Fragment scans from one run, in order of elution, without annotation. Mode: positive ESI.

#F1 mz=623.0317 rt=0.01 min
S, > 30 %: [540.006, 623.032, 477.989, 558.017]
M, 5–30 %: [393.970, 475.991, 455.988, 415.969, 331.953, 413.979]

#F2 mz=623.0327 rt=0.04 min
S, > 30 %: [540.006, 623.033, 477.987]
M, 5–30 %: [558.016, 475.996, 393.970, 455.987, 415.973, 413.979, 541.009]

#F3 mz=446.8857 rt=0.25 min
S, > 30 %: [221.017, 280.090, 296.064, 104.108]
M, 5–30 %: [236.988, 214.006, 112.894, 185.959, 229.975, 236.034]

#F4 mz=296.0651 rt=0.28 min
S, > 30 %: [104.108]
M, 5–30 %: [236.988, 296.061]
W, ≤ 5 %: [118.087, 203.054, 140.068, 169.982, 180.908, 180.101, 105.109]

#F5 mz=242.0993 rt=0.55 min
S, > 30 %: [127.050, 112.050]
M, 5–30 %: [110.025, 126.068, 99.049, 166.050, 194.095, 109.045, 128.060, 95.026]

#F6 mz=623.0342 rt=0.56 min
S, > 30 %: [540.005, 623.032, 477.990, 558.018]
M, 5–30 %: [475.997, 455.985, 393.969, 413.975, 415.975, 331.953]

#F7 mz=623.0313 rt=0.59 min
S, > 30 %: [540.008, 623.035, 477.990]
M, 5–30 %: [558.011, 455.989, 475.989, 393.968, 415.968, 331.953, 541.010]

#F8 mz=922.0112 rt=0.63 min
S, > 30 %: [922.020]
M, 5–30 %: [280.090, 296.065, 258.098]
W, ≤ 5 %: [104.108, 790.006, 291.062, 710.533, 307.038, 152.047]

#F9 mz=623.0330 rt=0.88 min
S, > 30 %: [540.006, 623.033, 477.989, 558.017, 475.995]
M, 5–30 %: [393.969, 455.988, 413.975, 415.969, 331.955]

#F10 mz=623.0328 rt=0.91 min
S, > 30 %: [540.007, 623.031, 477.987]
M, 5–30 %: [558.018, 475.993, 393.969, 455.984, 413.975, 415.974, 331.949]

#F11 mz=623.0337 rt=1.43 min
S, > 30 %: [540.006, 623.033, 477.990, 558.018]
M, 5–30 %: [475.993, 393.970, 455.987, 331.954, 413.980, 415.974]

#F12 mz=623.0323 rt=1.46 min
S, > 30 %: [540.007, 623.031, 477.991, 558.017]
M, 5–30 %: [475.997, 455.989, 393.969, 413.978, 331.953, 415.973]

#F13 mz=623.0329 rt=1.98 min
S, > 30 %: [540.005, 623.030, 477.987, 558.016]
M, 5–30 %: [393.971, 475.995, 455.989, 415.975, 413.976, 541.009]

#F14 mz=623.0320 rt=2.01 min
S, > 30 %: [540.005, 623.032, 477.990, 558.016]
M, 5–30 %: [475.995, 393.970, 455.987, 415.972, 413.973, 331.952]

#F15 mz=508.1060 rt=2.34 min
S, > 30 %: [332.065]
M, 5–30 %: [300.041, 223.064, 333.061, 299.989, 334.086, 301.044, 332.007, 191.029, 508.111]

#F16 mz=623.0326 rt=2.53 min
S, > 30 %: [540.006, 623.032, 477.987, 558.017]
M, 5–30 %: [393.967, 475.995, 455.989, 415.973, 413.978, 541.008]

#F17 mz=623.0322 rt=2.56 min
S, > 30 %: [540.007, 623.034, 477.989]
M, 5–30 %: [558.015, 393.971, 475.992, 455.988, 413.974, 415.974, 541.004]

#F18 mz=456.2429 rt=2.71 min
S, > 30 %: [208.028, 182.048]
M, 5–30 %: [327.082, 184.075, 223.137, 254.103, 185.130, 394.047, 269.115, 297.152]

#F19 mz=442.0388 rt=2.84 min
S, > 30 %: [223.058, 362.080, 330.050, 191.031]
M, 5–30 %: [345.083, 191.072, 242.104, 192.033, 207.060, 212.088]

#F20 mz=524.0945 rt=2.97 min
S, > 30 %: [348.060, 316.036]
M, 5–30 %: [443.127, 185.043, 317.041, 192.071, 184.065, 349.044, 208.097, 195.109]

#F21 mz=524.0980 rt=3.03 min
S, > 30 %: [348.063, 316.040]
M, 5–30 %: [349.068, 317.045, 443.147, 192.074, 185.034, 283.205, 267.121, 300.056]

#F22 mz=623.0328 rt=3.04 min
S, > 30 %: [623.031, 540.008, 477.988, 558.017]
M, 5–30 %: [393.970, 475.993, 455.989, 415.973, 413.976, 331.954]

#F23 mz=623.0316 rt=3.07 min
S, > 30 %: [540.006, 623.033, 477.988, 558.016]
M, 5–30 %: [475.994, 393.969, 455.989, 413.977, 331.954, 541.011]

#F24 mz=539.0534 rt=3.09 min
S, > 30 %: [413.023]
M, 5–30 %: [539.061, 395.004, 237.028, 376.996, 414.004, 333.064, 414.031, 357.066, 219.025]

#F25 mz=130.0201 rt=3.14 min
S, > 30 %: [130.019, 128.049]

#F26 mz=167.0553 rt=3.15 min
S, > 30 %: [151.025, 152.025, 167.054, 133.016]
M, 5–30 %: [122.074, 162.005, 142.032, 157.014, 150.971, 138.994]

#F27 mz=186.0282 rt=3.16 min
S, > 30 %: [169.037, 167.057]
M, 5–30 %: [149.047, 167.006, 151.023, 168.985, 133.017, 150.970, 126.091, 170.041]

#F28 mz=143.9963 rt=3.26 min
S, > 30 %: [132.963, 114.953, 130.985, 122.021]
M, 5–30 %: [135.033, 128.047, 102.032, 132.998, 114.999]

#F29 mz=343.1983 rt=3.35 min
S, > 30 %: [270.143, 173.094, 173.128]
M, 5–30 %: [271.152, 129.100, 174.134, 254.149, 163.068, 128.108, 105.032]

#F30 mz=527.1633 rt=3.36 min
S, > 30 %: [253.194, 295.210, 271.201, 331.224, 277.201, 411.183]
M, 5–30 %: [175.110, 161.096, 147.117, 254.199]

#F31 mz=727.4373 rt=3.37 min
S, > 30 %: [401.238, 394.211, 242.115, 529.296, 295.139, 412.222, 323.170, 493.273, 458.259, 313.187]

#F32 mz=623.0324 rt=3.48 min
S, > 30 %: [540.006, 623.032, 477.990, 558.019]
M, 5–30 %: [475.994, 393.970, 455.989, 413.975, 415.972, 541.010]

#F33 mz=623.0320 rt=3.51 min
S, > 30 %: [623.031, 540.007, 477.987, 558.016]
M, 5–30 %: [475.992, 393.970, 455.988, 415.973, 413.977, 541.008]

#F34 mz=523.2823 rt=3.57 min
S, > 30 %: [488.245, 363.228, 345.219, 126.022]
M, 5–30 %: [364.241, 239.143, 489.245, 185.098, 208.065, 346.225]

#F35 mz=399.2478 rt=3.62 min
S, > 30 %: [281.225, 147.118, 285.053, 145.103, 199.074, 171.117]
M, 5–30 %: [227.175, 133.101, 211.151, 161.131]

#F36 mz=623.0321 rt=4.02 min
S, > 30 %: [540.006, 623.033, 477.990, 558.017]
M, 5–30 %: [393.970, 475.993, 455.987, 413.978, 415.972, 331.953]

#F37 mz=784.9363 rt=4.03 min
S, > 30 %: [462.265, 538.280, 480.275, 539.285]
M, 5–30 %: [463.269, 520.269, 498.285, 337.250, 481.281, 413.268]

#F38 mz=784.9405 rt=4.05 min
S, > 30 %: [538.280, 462.267, 480.276, 539.281]
M, 5–30 %: [463.271, 498.287, 520.273, 337.249, 481.281, 464.268]

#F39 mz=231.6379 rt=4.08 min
S, > 30 %: [126.020]
M, 5–30 %: [199.149, 201.158, 225.163, 185.135, 147.116, 157.086, 129.068, 143.085, 211.146]

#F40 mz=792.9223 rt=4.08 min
S, > 30 %: [462.266, 480.276]
M, 5–30 %: [463.269, 337.249, 498.284, 538.281, 500.218, 481.284, 464.271, 516.296]

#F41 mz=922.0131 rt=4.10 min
S, > 30 %: [922.014]
M, 5–30 %: [462.269]
W, ≤ 5 %: [789.992, 480.283, 337.253, 677.980, 463.268, 462.203, 464.284, 159.125]

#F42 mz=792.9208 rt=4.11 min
S, > 30 %: [462.267, 480.278]
M, 5–30 %: [463.271, 498.288, 337.253, 538.275, 481.283, 500.212, 516.292, 464.275]

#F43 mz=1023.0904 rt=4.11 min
S, > 30 %: [498.289, 462.266, 480.277, 516.299, 499.291]
M, 5–30 %: [463.269, 481.279, 517.300, 1013.581, 500.286]

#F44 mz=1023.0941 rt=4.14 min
S, > 30 %: [498.286, 480.279, 462.266, 516.298, 499.293, 481.277, 463.270]
M, 5–30 %: [517.305, 1013.585, 482.278]

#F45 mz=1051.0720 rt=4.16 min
S, > 30 %: [498.291, 462.264, 480.279, 516.296, 538.278, 1031.597, 481.275, 499.292]
M, 5–30 %: [463.268, 1032.598]

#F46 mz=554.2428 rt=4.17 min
S, > 30 %: [554.246]
M, 5–30 %: [536.242]
W, ≤ 5 %: [537.235, 184.073, 519.220, 518.234, 500.225, 534.210, 520.258, 158.099]

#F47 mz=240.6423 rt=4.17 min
S, > 30 %: [126.022]
M, 5–30 %: [185.131, 159.117, 108.009, 197.132, 145.100, 199.152, 238.170, 211.147, 209.134]

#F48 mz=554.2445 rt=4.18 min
S, > 30 %: [554.245]
M, 5–30 %: [536.233, 184.074]
W, ≤ 5 %: [518.217, 537.231, 500.219, 538.255, 104.104, 148.003, 519.224]

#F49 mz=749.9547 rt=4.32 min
S, > 30 %: [464.281, 465.285]
M, 5–30 %: [482.291, 466.283]
W, ≤ 5 %: [339.266, 483.295, 500.304]

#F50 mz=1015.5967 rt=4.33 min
S, > 30 %: [464.280, 462.266]
M, 5–30 %: [465.283, 480.276, 463.269, 482.288, 522.285, 498.288, 466.281, 337.250]

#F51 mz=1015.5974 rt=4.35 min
S, > 30 %: [464.280, 462.265]
M, 5–30 %: [465.285, 480.277, 463.270, 522.286, 482.292, 498.286, 466.282, 337.251]

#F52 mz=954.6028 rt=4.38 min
S, > 30 %: [464.281, 482.293, 465.286]
M, 5–30 %: [500.301, 483.294, 466.281]
W, ≤ 5 %: [501.306, 484.294]

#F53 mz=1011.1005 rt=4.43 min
S, > 30 %: [464.281, 522.285, 482.292, 465.284]
M, 5–30 %: [500.301, 523.289, 462.265, 483.292, 498.288, 480.274]

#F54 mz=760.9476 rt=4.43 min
S, > 30 %: [464.281, 522.285, 465.284]
M, 5–30 %: [504.275, 486.264, 523.285, 482.292, 462.264, 466.281, 487.268]

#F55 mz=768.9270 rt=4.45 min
S, > 30 %: [464.282]
M, 5–30 %: [465.284, 466.283, 522.286, 482.284, 504.271]
W, ≤ 5 %: [502.224, 339.266, 486.262, 523.260]

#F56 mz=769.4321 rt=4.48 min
S, > 30 %: [464.281]
M, 5–30 %: [465.285, 522.283, 466.280, 482.289, 339.264, 504.270, 486.263, 502.232]
W, ≤ 5 %: [523.284]

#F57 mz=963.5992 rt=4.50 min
S, > 30 %: [464.284, 428.277, 410.268, 465.287]
M, 5–30 %: [335.235, 446.291, 429.280, 336.239, 411.271, 466.282]

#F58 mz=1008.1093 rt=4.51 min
S, > 30 %: [464.282, 522.284, 482.292, 465.285]
M, 5–30 %: [500.301, 466.281, 523.290, 483.296, 999.606, 462.269]

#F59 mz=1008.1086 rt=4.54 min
S, > 30 %: [464.282, 522.286, 482.293, 465.284]
M, 5–30 %: [500.305, 466.283, 523.286, 483.294, 430.293, 467.283]

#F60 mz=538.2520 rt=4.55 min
S, > 30 %: [538.253]
M, 5–30 %: [520.239, 502.226, 521.250, 337.254, 184.070, 522.231, 503.239]
W, ≤ 5 %: [183.103, 520.172]

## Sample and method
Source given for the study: animalia
Acquired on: maXis
Preparation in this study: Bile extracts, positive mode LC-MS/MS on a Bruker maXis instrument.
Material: bile
Method: positive mode LC-MS/MS, maXis
Dataset: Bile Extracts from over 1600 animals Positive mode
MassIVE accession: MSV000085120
